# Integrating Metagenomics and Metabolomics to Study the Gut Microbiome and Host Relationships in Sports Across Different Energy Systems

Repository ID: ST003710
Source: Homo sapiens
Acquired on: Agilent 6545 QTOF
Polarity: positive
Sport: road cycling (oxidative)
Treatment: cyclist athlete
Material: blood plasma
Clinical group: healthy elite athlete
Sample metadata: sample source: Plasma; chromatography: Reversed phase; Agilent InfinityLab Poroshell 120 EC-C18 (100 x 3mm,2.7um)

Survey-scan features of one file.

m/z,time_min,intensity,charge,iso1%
122.964,19.56,2.6e3,-,-
177.884,19.56,2.1e3,-,-
104.947,19.56,1.6e3,-,-
178.922,19.56,1.6e3,-,-
73.938,19.57,7.6e3,-,-
118.943,19.57,4.8e3,-,-
83.940,19.57,1.9e3,-,-
81.963,19.57,1.6e3,-,-
195.875,19.57,1.5e3,-,-
509.719,19.59,4.6e3,-,-
269.820,19.59,1.3e3,-,-
88.982,19.61,1.2e3,-,-
140.951,19.62,2.3e3,-,-
70.951,19.62,1.8e3,-,-
59.931,19.65,1.5e3,-,-
97.969,19.67,1.3e3,-,-
168.924,19.67,1.3e3,-,-
99.967,19.72,8.2e3,1,9
111.968,19.75,1.7e3,-,-
167.916,19.77,1.2e3,-,-
105.946,19.84,2.2e3,-,-
102.950,19.84,1.3e3,-,-
73.954,19.85,2.9e3,-,-
170.914,19.89,1.5e3,-,-
101.941,19.92,2.1e3,-,-
88.959,19.98,1.2e3,-,-
79.006,20.05,1.2e3,-,-
89.950,20.07,1.4e3,-,-
75.974,20.08,1.6e3,-,-
105.945,20.12,1.7e3,-,-
74.953,20.23,1.8e3,-,-
93.956,20.28,1.5e3,-,-
119.089,20.28,1.3e3,-,-
89.950,20.28,1.2e3,-,-
74.945,20.30,1.2e3,-,-
68.982,20.30,1.2e3,-,-
353.267,20.33,1.5e3,-,-
156.975,20.33,1.5e3,-,-
86.993,20.35,1.2e3,-,-
107.049,20.36,1.7e3,-,-
